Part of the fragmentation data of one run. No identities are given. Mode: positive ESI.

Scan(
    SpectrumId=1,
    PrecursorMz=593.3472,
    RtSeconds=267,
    masses=[343.1676, 344.1738, 345.1778, 462.2683, 466.2346, 467.2419, 468.2502, 469.2570, 470.2632, 591.3186],
    heights=[999, 661, 129, 35, 54, 52, 125, 96, 36, 159]
)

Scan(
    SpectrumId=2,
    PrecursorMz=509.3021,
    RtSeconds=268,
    masses=[85.0340, 126.0260, 130.0895, 144.1051, 146.0644, 147.0484, 174.0591, 177.1690, 187.1525, 192.0705, 195.1757, 241.1833, 255.1730, 259.1941, 260.1974, 297.2090, 313.1763, 325.1976, 330.1770, 335.2199, 343.2101, 348.1845, 383.2919, 384.2780, 385.2794, 471.2894, 489.2974, 507.3175],
    heights=[315, 389, 72, 148, 998, 50, 160, 125, 72, 50, 81, 50, 184, 222, 50, 140, 46, 80, 128, 55, 46, 64, 171, 999, 257, 76, 56, 141]
)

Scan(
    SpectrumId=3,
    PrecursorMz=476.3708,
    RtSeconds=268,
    masses=[85.0314, 95.0905, 122.0316, 123.1187, 126.0271, 135.1226, 145.1049, 147.1227, 149.1371, 207.0714, 247.0903, 261.2300, 279.2332, 333.1826, 351.1857, 352.1876, 369.1962, 405.2473, 406.2522, 407.2524, 433.1579, 451.1671, 474.3500],
    heights=[68, 42, 35, 34, 31, 72, 45, 36, 44, 34, 78, 36, 51, 51, 184, 34, 219, 999, 158, 37, 95, 77, 37]
)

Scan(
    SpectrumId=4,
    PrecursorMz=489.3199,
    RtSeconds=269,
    masses=[86.1014, 116.0751, 120.0852, 121.0882, 229.1577, 230.1612, 233.1680, 234.1709, 261.1626, 262.1665],
    heights=[335, 298, 604, 53, 180, 30, 999, 183, 423, 82]
)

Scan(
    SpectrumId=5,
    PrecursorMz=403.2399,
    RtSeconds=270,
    masses=[120.0843, 209.1080, 331.2115, 332.2154],
    heights=[32, 33, 999, 151]
)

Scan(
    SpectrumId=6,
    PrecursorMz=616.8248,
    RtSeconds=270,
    masses=[120.0858, 136.0800, 137.0827, 148.0076, 175.1217, 206.1209, 207.1165, 208.1173, 213.0895, 235.1099, 236.1154, 263.1422, 277.1928, 301.1192, 334.1776, 360.1593, 395.2575, 454.2705, 455.2625, 462.2702, 469.2578, 472.2818, 473.2869, 484.2484, 502.2612, 503.2605, 520.2726, 521.2755],
    heights=[245, 737, 120, 370, 117, 999, 768, 146, 210, 694, 153, 185, 947, 129, 315, 106, 278, 656, 224, 211, 237, 711, 166, 285, 378, 115, 357, 118]
)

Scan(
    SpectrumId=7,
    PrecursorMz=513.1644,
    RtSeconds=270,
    masses=[109.0325, 126.0248, 128.0560, 130.0712, 131.0755, 146.0641, 147.0682, 159.1200, 174.0585, 177.0561, 192.0697, 207.0719, 335.2387, 337.2544, 353.2476, 368.2353, 385.2815, 414.2335, 462.2617, 510.2887, 511.2918],
    heights=[42, 80, 36, 52, 48, 999, 75, 32, 228, 43, 80, 33, 41, 33, 32, 31, 58, 44, 32, 63, 153]
)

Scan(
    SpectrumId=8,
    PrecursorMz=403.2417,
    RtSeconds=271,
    masses=[331.2112, 332.2144],
    heights=[999, 175]
)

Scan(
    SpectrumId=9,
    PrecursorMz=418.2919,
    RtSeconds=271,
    masses=[88.0449, 106.0539, 125.1012, 126.0269, 130.0549, 131.0892, 135.1211, 144.0866, 147.1212, 149.1353, 159.1193, 177.0587, 211.1474, 228.1628, 229.1682, 249.1047, 257.1510, 273.1708, 277.2199, 282.1728, 284.0661, 295.2275, 300.1845, 307.1467, 345.1908, 346.1962, 347.1760, 399.3259],
    heights=[122, 229, 107, 63, 57, 56, 58, 56, 64, 54, 56, 161, 77, 159, 72, 60, 114, 416, 108, 106, 100, 114, 77, 115, 999, 203, 183, 58]
)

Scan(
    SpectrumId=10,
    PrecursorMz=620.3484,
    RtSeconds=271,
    masses=[120.0850, 136.0802, 148.0074, 206.1215, 207.1188, 235.1128, 263.1434, 277.1955, 278.1979, 307.2052, 395.2578, 396.2637, 454.2720, 455.2718, 466.2364, 467.2390, 472.2816, 473.2859, 484.2522, 485.2574, 502.2610, 503.2630, 520.2705, 521.2717, 522.2482, 538.2766, 540.0056, 591.3196],
    heights=[163, 212, 219, 999, 303, 148, 80, 847, 124, 63, 181, 63, 639, 195, 171, 78, 607, 245, 233, 77, 226, 77, 299, 104, 73, 76, 145, 74]
)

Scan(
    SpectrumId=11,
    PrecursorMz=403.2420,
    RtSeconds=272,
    masses=[331.2118, 332.2148],
    heights=[999, 170]
)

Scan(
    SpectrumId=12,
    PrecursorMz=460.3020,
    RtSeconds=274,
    masses=[84.0496, 102.0598, 120.0855, 121.1042, 125.1024, 130.0547, 131.0580, 136.0831, 147.1185, 148.0647, 149.0669, 149.1360, 151.1157, 171.1160, 177.0597, 189.1167, 191.0753, 228.0539, 277.2208, 278.2231, 286.1831, 295.2306, 304.1933, 393.1591],
    heights=[282, 193, 47, 61, 35, 999, 39, 35, 34, 723, 70, 39, 59, 35, 78, 30, 140, 34, 172, 40, 33, 70, 106, 34]
)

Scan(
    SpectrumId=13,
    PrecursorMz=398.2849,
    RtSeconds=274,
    masses=[72.0876, 84.0857, 85.0330, 93.0734, 95.0905, 105.0742, 110.1026, 119.0884, 131.0742, 132.0813, 133.1052, 135.0831, 135.1209, 144.1048, 145.1071, 147.1190, 149.1401, 159.1216, 173.1367, 175.1393, 179.0939, 189.1166, 201.1306, 331.2108, 346.0841, 363.3035, 364.2879, 396.2743],
    heights=[49, 52, 120, 60, 62, 53, 49, 73, 572, 56, 61, 62, 74, 58, 52, 50, 60, 50, 66, 49, 50, 54, 87, 999, 56, 83, 69, 65]
)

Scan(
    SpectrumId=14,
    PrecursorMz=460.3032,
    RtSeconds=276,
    masses=[84.0499, 102.0591, 107.0892, 109.1054, 120.0846, 121.1068, 125.1008, 130.0544, 131.0578, 133.1070, 135.1237, 137.1006, 147.1214, 148.0646, 149.0674, 149.1361, 151.1152, 161.1379, 165.1317, 191.0759, 277.2206, 278.2231, 295.2267, 304.1931, 372.6506],
    heights=[359, 181, 33, 34, 37, 48, 36, 999, 101, 43, 39, 41, 50, 904, 79, 31, 37, 50, 43, 40, 158, 44, 59, 45, 42]
)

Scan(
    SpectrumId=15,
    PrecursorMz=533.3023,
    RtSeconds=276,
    masses=[85.0334, 126.0263, 129.1062, 144.1065, 145.1075, 147.1178, 149.1004, 162.1173, 201.1670, 211.1527, 219.1783, 229.1641, 247.1726, 248.1776, 319.2460, 337.2539, 349.2062, 354.1735, 372.1863, 407.2943, 408.2782, 409.2820, 410.2846, 474.2188, 483.3595, 501.3751, 519.3843, 531.2925],
    heights=[169, 548, 66, 243, 96, 140, 79, 104, 59, 101, 60, 174, 369, 56, 55, 82, 58, 70, 171, 277, 999, 303, 53, 56, 249, 184, 130, 70]
)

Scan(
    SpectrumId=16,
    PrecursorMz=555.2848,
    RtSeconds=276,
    masses=[86.1019, 109.0340, 144.1069, 146.0650, 148.0079, 149.0099, 174.0571, 177.0567, 190.1256, 207.0661, 227.1044, 286.1812, 287.1837, 303.2120, 370.2010, 371.1857, 372.1883, 394.1696, 395.1728, 412.1792, 413.2018, 426.1933, 496.1975, 497.2016, 498.2005, 552.2333, 553.2336, 553.2759],
    heights=[46, 54, 86, 367, 999, 59, 103, 72, 292, 44, 52, 337, 78, 113, 100, 340, 76, 253, 58, 81, 62, 162, 443, 146, 44, 58, 43, 64]
)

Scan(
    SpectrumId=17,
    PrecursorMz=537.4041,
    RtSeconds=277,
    masses=[84.0862, 107.0906, 126.0265, 129.1051, 130.0899, 147.1175, 148.0636, 173.1370, 213.1691, 227.1469, 229.1604, 251.1809, 295.2060, 319.2451, 320.2492, 337.2558, 338.2589, 355.2644, 408.2804, 409.2763, 483.3601, 484.3620, 501.3679, 502.3730, 519.3809, 520.3829, 534.2905, 535.2916],
    heights=[186, 77, 73, 202, 253, 530, 70, 76, 110, 127, 73, 84, 78, 125, 71, 407, 139, 115, 102, 107, 999, 381, 733, 283, 404, 210, 194, 203]
)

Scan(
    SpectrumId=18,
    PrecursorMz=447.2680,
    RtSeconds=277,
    masses=[110.0785, 121.1058, 134.0316, 136.0644, 145.1025, 151.1185, 156.0796, 177.0585, 287.1625, 293.2154, 351.1886, 375.2369, 376.2393, 377.2404, 445.2605],
    heights=[56, 46, 36, 33, 38, 37, 33, 98, 30, 39, 37, 999, 225, 37, 71]
)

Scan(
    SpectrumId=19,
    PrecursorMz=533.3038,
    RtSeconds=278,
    masses=[85.0334, 107.0923, 121.1039, 126.0258, 130.0900, 137.1006, 144.1061, 145.1046, 147.1184, 148.0047, 162.1155, 177.0579, 211.1509, 217.0677, 229.1627, 247.1732, 293.2210, 337.2549, 372.1825, 407.2913, 408.2767, 409.2812, 411.2545, 483.3638, 495.2793, 501.3738, 519.3769, 531.2911],
    heights=[195, 117, 112, 375, 149, 107, 271, 200, 312, 114, 179, 197, 124, 122, 147, 417, 133, 198, 214, 226, 999, 320, 149, 486, 119, 329, 236, 170]
)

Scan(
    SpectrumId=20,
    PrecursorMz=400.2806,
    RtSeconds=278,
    masses=[107.0903, 119.0908, 131.0751, 135.1206, 144.1069, 161.1381, 329.1924, 331.2112, 332.2148],
    heights=[38, 40, 38, 42, 53, 54, 53, 999, 71]
)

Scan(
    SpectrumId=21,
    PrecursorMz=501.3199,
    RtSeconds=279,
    masses=[86.1019, 98.1016, 116.0749, 126.0261, 132.0846, 134.1012, 217.1731, 218.1766, 229.1574, 245.1680, 246.1724, 273.1625, 274.1660, 337.2562, 416.3195, 434.3280, 462.2688, 463.2679],
    heights=[72, 303, 157, 44, 147, 166, 501, 98, 95, 999, 213, 494, 114, 31, 33, 34, 48, 35]
)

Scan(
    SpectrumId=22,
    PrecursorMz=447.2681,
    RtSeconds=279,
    masses=[109.1067, 137.0650, 151.1167, 156.0803, 159.1225, 177.0566, 253.1976, 271.2081, 291.1969, 293.2144, 351.1903, 369.2004, 375.2379, 376.2415, 445.2567],
    heights=[31, 35, 39, 48, 33, 98, 36, 42, 68, 40, 54, 34, 999, 189, 88]
)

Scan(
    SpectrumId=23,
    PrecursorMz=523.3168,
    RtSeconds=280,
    masses=[85.0332, 120.0844, 123.0860, 126.0273, 136.0797, 139.1148, 147.0481, 149.1352, 163.1135, 171.1084, 173.1378, 201.1639, 233.1696, 255.1759, 255.1949, 273.2110, 285.1878, 311.2213, 339.2153, 344.1927, 349.2035, 357.2300, 397.3091, 398.2926, 399.2933, 451.4955, 520.3022, 521.2987],
    heights=[211, 130, 98, 560, 103, 79, 94, 84, 88, 89, 80, 79, 131, 82, 98, 331, 84, 124, 82, 226, 81, 140, 125, 999, 281, 119, 242, 216]
)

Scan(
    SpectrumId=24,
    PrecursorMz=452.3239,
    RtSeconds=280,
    masses=[81.0751, 109.1037, 110.0758, 119.0909, 143.0899, 145.0320, 145.1073, 149.0648, 151.1166, 156.0821, 157.0770, 159.1212, 175.0447, 177.0586, 187.1516, 199.1513, 213.1693, 253.1980, 281.2278, 283.2033, 293.2145, 351.1835, 397.3143, 406.3105, 407.3081, 415.3205, 449.2682, 450.2990],
    heights=[220, 140, 891, 139, 105, 197, 190, 157, 166, 999, 139, 180, 119, 714, 110, 113, 126, 146, 105, 249, 234, 140, 209, 587, 151, 153, 163, 135]
)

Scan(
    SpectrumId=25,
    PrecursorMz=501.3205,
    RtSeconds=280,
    masses=[86.1025, 98.1016, 99.1047, 100.1178, 107.0893, 116.0748, 120.0852, 126.0258, 132.0852, 134.0997, 159.1186, 185.1370, 199.1524, 217.1735, 218.1776, 225.1660, 227.1457, 227.1840, 229.1568, 245.1679, 246.1723, 273.1628, 274.1646, 319.2444, 337.2532, 338.2607, 462.2703, 463.2715],
    heights=[73, 372, 49, 36, 43, 190, 51, 64, 191, 179, 36, 38, 60, 513, 60, 38, 43, 36, 103, 999, 181, 419, 95, 58, 102, 54, 85, 51]
)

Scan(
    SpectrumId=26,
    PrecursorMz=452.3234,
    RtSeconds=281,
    masses=[107.0897, 110.0764, 111.0798, 121.1052, 139.1147, 145.0326, 147.1216, 148.0092, 156.0810, 159.1206, 161.1359, 175.0437, 175.1492, 177.0587, 191.0751, 211.1387, 213.1621, 253.1961, 292.2027, 293.2086, 325.1080, 337.2205, 397.3137, 406.3087, 407.3143, 408.3146, 415.3205, 450.3054],
    heights=[183, 999, 156, 136, 138, 297, 169, 188, 727, 168, 133, 188, 133, 970, 403, 137, 146, 205, 216, 213, 147, 143, 335, 797, 210, 137, 192, 152]
)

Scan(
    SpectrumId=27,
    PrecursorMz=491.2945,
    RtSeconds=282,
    masses=[86.1021, 209.1374, 233.1691, 333.2258, 351.1858, 369.1980, 419.2642, 420.2678, 421.2690, 489.3138],
    heights=[37, 64, 62, 42, 69, 141, 999, 185, 36, 52]
)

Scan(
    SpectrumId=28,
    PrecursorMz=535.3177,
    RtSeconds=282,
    masses=[85.0338, 95.0902, 107.0903, 119.0893, 121.1056, 126.0264, 133.1052, 135.1215, 137.1003, 144.1063, 145.1065, 147.1199, 149.1007, 162.1163, 203.1825, 213.1674, 221.1931, 231.1780, 249.1883, 250.1915, 333.2094, 351.2187, 356.1915, 374.2031, 409.3077, 410.2927, 411.2961, 412.2972],
    heights=[138, 33, 35, 38, 95, 402, 57, 63, 86, 161, 31, 59, 36, 64, 37, 76, 39, 79, 363, 90, 56, 70, 52, 76, 154, 999, 262, 38]
)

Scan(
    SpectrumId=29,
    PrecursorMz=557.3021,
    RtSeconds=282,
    masses=[85.0332, 126.0263, 144.1065, 145.1075, 148.0083, 149.0119, 192.1064, 253.1621, 271.1708, 288.1963, 289.1959, 305.1905, 372.2176, 373.2011, 374.2042, 396.1838, 397.1884, 414.1942, 428.2092, 429.2112, 431.2933, 432.2769, 433.2818, 498.2154, 499.2202, 500.2211, 554.2473, 555.2510],
    heights=[47, 100, 149, 36, 999, 40, 95, 31, 35, 192, 37, 32, 86, 291, 83, 170, 38, 38, 143, 37, 55, 253, 93, 373, 94, 37, 149, 79]
)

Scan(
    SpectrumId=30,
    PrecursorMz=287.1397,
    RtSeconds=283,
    masses=[85.0332, 95.0891, 107.0903, 144.1074, 159.1210, 162.1166, 163.1187, 163.9720, 181.9833, 182.9859, 183.9844, 191.0621, 199.9941, 200.9963, 201.9890, 218.0040, 235.9975, 275.1354],
    heights=[444, 56, 41, 188, 55, 471, 47, 343, 743, 51, 38, 46, 999, 50, 41, 282, 41, 46]
)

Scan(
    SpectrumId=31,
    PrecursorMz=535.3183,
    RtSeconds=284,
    masses=[85.0344, 93.0748, 107.0896, 119.0910, 121.1054, 126.0263, 133.1043, 135.1210, 137.1013, 144.1066, 147.1213, 151.1170, 162.1161, 203.1836, 213.1658, 221.1928, 231.1779, 249.1880, 250.1915, 333.2087, 351.2164, 356.1917, 374.2040, 409.3075, 410.2927, 411.2958, 412.2999, 463.2893],
    heights=[168, 34, 36, 35, 119, 443, 72, 49, 76, 160, 80, 44, 57, 61, 57, 38, 96, 412, 77, 57, 60, 64, 65, 145, 999, 266, 41, 75]
)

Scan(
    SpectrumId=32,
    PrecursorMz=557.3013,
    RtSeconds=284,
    masses=[116.0751, 126.0265, 144.1063, 145.1068, 148.0080, 149.0095, 150.0060, 177.0577, 192.1058, 227.1061, 288.1969, 289.1992, 305.1888, 333.1858, 372.2142, 373.2016, 374.2044, 396.1837, 397.1872, 414.1942, 428.2104, 431.2924, 432.2783, 433.2797, 498.2148, 499.2232, 554.2487, 555.2474],
    heights=[68, 73, 113, 43, 999, 45, 56, 62, 304, 51, 169, 65, 117, 62, 70, 250, 71, 185, 39, 67, 148, 39, 135, 40, 293, 95, 271, 111]
)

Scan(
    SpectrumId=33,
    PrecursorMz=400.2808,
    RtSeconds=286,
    masses=[85.0331, 93.0764, 95.0926, 103.0609, 107.0900, 109.1071, 119.0914, 121.1045, 122.0297, 129.0793, 131.0534, 133.1040, 137.0998, 139.0797, 144.1061, 145.1060, 159.1228, 161.1357, 173.1376, 175.1518, 185.1356, 203.1464, 221.1575, 222.1627, 228.0508, 323.1912, 331.2138, 398.2900],
    heights=[999, 128, 187, 123, 156, 160, 328, 234, 119, 120, 158, 160, 204, 135, 338, 141, 120, 238, 136, 413, 283, 534, 856, 141, 283, 160, 195, 121]
)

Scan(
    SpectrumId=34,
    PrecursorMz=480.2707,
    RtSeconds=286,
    masses=[110.0765, 126.0274, 133.1086, 145.0321, 147.1201, 156.0802, 175.1515, 177.0597, 177.1297, 184.0782, 185.1365, 187.1489, 201.1669, 208.0648, 211.1507, 215.1835, 337.2588, 339.2690, 348.2209, 358.1528, 359.1616, 367.1761, 368.1813, 436.3168, 464.2857, 465.2896, 478.2685, 478.3209],
    heights=[345, 269, 158, 199, 137, 682, 118, 422, 155, 189, 125, 168, 213, 227, 112, 255, 161, 222, 283, 141, 183, 999, 455, 142, 234, 134, 116, 118]
)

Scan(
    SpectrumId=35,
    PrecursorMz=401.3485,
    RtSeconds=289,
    masses=[72.0862, 81.0758, 85.0319, 93.0762, 95.0914, 98.0655, 107.0903, 109.1069, 121.1059, 135.1190, 137.1366, 144.1063, 155.1456, 163.1514, 175.1497, 181.1652, 199.1730, 228.1643, 242.1796, 267.2345, 348.2924, 349.2956, 365.3179, 366.3037, 367.3029, 383.3290, 384.3170, 385.3172],
    heights=[314, 170, 217, 162, 426, 159, 234, 303, 273, 149, 285, 299, 548, 531, 152, 184, 143, 149, 176, 216, 537, 152, 331, 999, 190, 549, 295, 152]
)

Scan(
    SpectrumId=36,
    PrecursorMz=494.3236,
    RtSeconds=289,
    masses=[121.1071, 134.0652, 136.0812, 161.0642, 165.0591, 174.0946, 177.0593, 203.0746, 245.1558, 258.1917, 267.1760, 287.1676, 295.1727, 304.1932, 312.1993, 313.1853, 314.1878, 330.2107, 331.0835, 331.2092, 376.2146, 377.2229, 394.2785, 395.2629, 397.2763, 412.2865, 462.2705, 491.2848],
    heights=[112, 222, 227, 182, 235, 126, 108, 121, 482, 190, 160, 368, 118, 237, 999, 531, 138, 611, 625, 229, 198, 112, 121, 136, 109, 141, 114, 183]
)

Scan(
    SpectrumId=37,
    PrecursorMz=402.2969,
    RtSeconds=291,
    masses=[81.0768, 85.0348, 93.0755, 95.0899, 97.1068, 107.0895, 109.1046, 121.1054, 133.1063, 135.1210, 137.1366, 144.1049, 145.1071, 155.1475, 156.1502, 163.1526, 164.1552, 175.1530, 181.1615, 199.1719, 241.1843, 325.2057, 331.2047, 349.2928, 366.3037, 367.3086, 383.3273, 385.3106],
    heights=[316, 308, 176, 387, 95, 131, 115, 456, 115, 142, 646, 397, 129, 999, 113, 944, 115, 91, 395, 279, 156, 258, 90, 99, 190, 102, 241, 96]
)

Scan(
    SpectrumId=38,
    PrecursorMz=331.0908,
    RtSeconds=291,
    masses=[182.0632, 194.0646, 228.0508, 229.0555, 230.0504, 270.0558, 273.0438, 286.0477, 287.0601, 315.0520, 316.0599, 317.0584],
    heights=[75, 32, 999, 141, 60, 113, 34, 52, 56, 302, 153, 35]
)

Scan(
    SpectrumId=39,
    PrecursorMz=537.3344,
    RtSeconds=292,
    masses=[85.0337, 126.0263, 144.1068, 162.1172, 205.1987, 223.2093, 251.1800, 251.2016, 268.2312, 269.2150, 287.2249, 288.2294, 325.2402, 353.2319, 358.2073, 359.2079, 376.2176, 411.3230, 412.3083, 413.3111, 414.3164, 535.3062],
    heights=[195, 377, 121, 50, 52, 59, 44, 43, 49, 30, 257, 42, 118, 72, 158, 34, 83, 155, 999, 263, 39, 56]
)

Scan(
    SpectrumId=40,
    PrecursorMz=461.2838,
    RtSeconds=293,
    masses=[389.2533, 390.2564, 391.2585],
    heights=[999, 235, 34]
)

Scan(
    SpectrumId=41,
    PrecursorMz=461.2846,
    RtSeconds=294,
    masses=[389.2534, 390.2564, 391.2574],
    heights=[999, 233, 36]
)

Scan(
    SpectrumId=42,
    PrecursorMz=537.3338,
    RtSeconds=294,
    masses=[85.0336, 116.0754, 121.1066, 123.1226, 126.0264, 135.1206, 138.0960, 144.1065, 162.1158, 205.1992, 223.2087, 251.1778, 268.2305, 279.1740, 287.2236, 288.2279, 325.2386, 326.2433, 353.2326, 355.2648, 358.2063, 359.2100, 376.2192, 411.3242, 412.3080, 413.3116, 414.3115, 535.3132],
    heights=[250, 38, 36, 43, 419, 36, 96, 133, 39, 48, 71, 124, 39, 87, 242, 58, 109, 38, 51, 40, 146, 39, 103, 129, 999, 325, 36, 70]
)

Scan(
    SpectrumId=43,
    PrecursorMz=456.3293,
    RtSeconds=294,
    masses=[103.0799, 110.0760, 131.0747, 351.1858, 369.1999, 389.2535, 454.3281],
    heights=[55, 33, 285, 47, 30, 999, 41]
)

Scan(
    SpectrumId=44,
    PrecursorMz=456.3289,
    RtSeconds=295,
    masses=[103.0807, 131.0746, 349.1719, 351.1873, 369.1950, 389.2535],
    heights=[54, 257, 35, 66, 36, 999]
)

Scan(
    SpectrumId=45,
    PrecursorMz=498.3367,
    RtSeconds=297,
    masses=[98.0659, 108.0527, 109.1053, 131.0876, 165.0589, 213.1687, 227.1479, 229.1619, 271.2087, 295.2096, 295.2439, 319.2463, 320.2480, 331.0833, 337.2549, 338.2604, 351.1886, 355.2684, 369.1967, 380.2981, 381.3020, 398.3102, 399.2887, 400.2891, 444.2964, 445.2983, 462.2734, 462.3059],
    heights=[98, 412, 105, 92, 93, 99, 120, 97, 107, 161, 223, 342, 96, 382, 809, 202, 108, 133, 93, 999, 353, 327, 768, 195, 503, 157, 111, 137]
)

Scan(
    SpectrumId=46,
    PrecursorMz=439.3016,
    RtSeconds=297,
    masses=[103.0797, 117.0380, 119.0878, 121.1068, 123.0472, 130.0727, 131.0742, 134.0414, 137.0655, 145.0332, 151.0802, 177.0582, 178.0600, 202.1238, 206.1239, 213.1613, 227.1828, 269.1624, 293.0823, 307.0963, 319.0649, 325.1094, 351.0871, 352.0907, 353.2540, 371.2622, 382.3253, 437.2219],
    heights=[64, 151, 114, 131, 82, 69, 351, 63, 106, 539, 340, 999, 97, 107, 130, 72, 174, 64, 106, 149, 146, 207, 212, 100, 110, 182, 90, 70]
)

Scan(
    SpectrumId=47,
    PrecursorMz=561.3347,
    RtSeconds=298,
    masses=[85.0340, 95.0906, 107.0894, 121.1062, 126.0264, 133.1057, 135.1218, 144.1064, 145.1071, 147.1216, 148.0078, 149.1358, 159.1211, 162.1149, 177.1303, 239.1810, 257.1960, 275.2046, 276.2079, 279.1638, 359.2227, 377.2331, 413.3069, 435.3237, 436.3085, 437.3107, 438.3159, 559.3049],
    heights=[156, 47, 48, 56, 409, 84, 45, 147, 67, 53, 80, 41, 88, 48, 59, 59, 69, 274, 71, 44, 46, 81, 54, 150, 999, 284, 53, 61]
)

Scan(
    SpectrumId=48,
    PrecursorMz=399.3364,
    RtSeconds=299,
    masses=[81.0747, 107.0905, 109.1057, 119.0898, 121.1050, 133.1057, 135.1211, 143.0900, 145.1057, 147.1211, 149.1369, 157.1056, 159.1223, 161.1378, 171.1213, 173.1360, 199.1508, 213.1685, 215.1840, 227.1817, 241.1968, 251.1852, 253.1962, 254.2080, 255.2124, 381.3173, 382.3221, 383.3276],
    heights=[86, 194, 180, 233, 88, 119, 113, 115, 294, 181, 90, 107, 260, 149, 154, 166, 179, 354, 148, 223, 159, 121, 113, 107, 177, 999, 269, 114]
)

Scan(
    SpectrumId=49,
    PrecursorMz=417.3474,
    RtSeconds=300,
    masses=[93.0736, 95.0912, 107.0901, 109.1067, 119.0901, 132.0164, 133.1069, 145.1050, 147.1216, 157.1061, 159.1208, 161.1356, 171.1210, 173.1344, 199.1528, 201.1670, 213.1669, 215.1811, 227.1833, 253.1984, 255.2133, 256.1396, 273.2232, 302.1444, 351.1880, 381.3177, 382.3208, 399.3300],
    heights=[131, 209, 193, 234, 219, 382, 215, 399, 393, 158, 466, 188, 181, 149, 211, 190, 368, 193, 305, 250, 426, 203, 178, 831, 143, 999, 329, 640]
)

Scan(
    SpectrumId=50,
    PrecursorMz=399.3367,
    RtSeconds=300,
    masses=[81.0750, 95.0897, 105.0750, 107.0900, 109.1049, 119.0909, 131.0905, 133.1069, 143.0887, 145.1054, 147.1208, 157.1056, 159.1210, 161.1367, 171.1209, 172.1258, 173.1357, 185.1353, 199.1497, 213.1670, 215.1827, 227.1813, 241.1974, 254.2066, 255.2125, 381.3169, 382.3189, 383.3280],
    heights=[115, 142, 119, 200, 173, 216, 109, 210, 116, 415, 299, 180, 300, 133, 202, 106, 169, 164, 137, 408, 143, 264, 141, 106, 225, 999, 336, 102]
)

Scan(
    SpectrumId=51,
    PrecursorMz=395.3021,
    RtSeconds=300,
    masses=[70.0712, 109.1060, 123.1208, 129.0754, 135.0849, 145.1063, 147.0837, 151.0808, 157.1053, 161.1008, 163.0798, 171.1203, 175.0794, 175.1166, 185.1010, 189.1319, 199.1149, 203.1074, 227.1837, 245.1925, 255.1771, 273.1883, 330.2457, 331.2501, 359.2721, 360.2594, 377.2825, 381.3187],
    heights=[231, 221, 166, 234, 169, 192, 437, 412, 171, 268, 484, 170, 340, 264, 222, 222, 161, 162, 353, 492, 236, 481, 955, 187, 961, 475, 999, 234]
)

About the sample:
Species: Mus musculus
Mass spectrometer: impact
Study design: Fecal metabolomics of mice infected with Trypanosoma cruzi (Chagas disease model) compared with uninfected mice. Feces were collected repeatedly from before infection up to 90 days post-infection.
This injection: latitude and longitude as deposited: 32.84 N, 117.26 W; infection phase: post; health: Chagas disease (infected); material: feces; method: LC-MS C18 positive ESI, maXis Impact; extract: 50% methanol; time: day 21 post-infection; treatment: Trypanosoma cruzi infection (CL+Luc)
Repository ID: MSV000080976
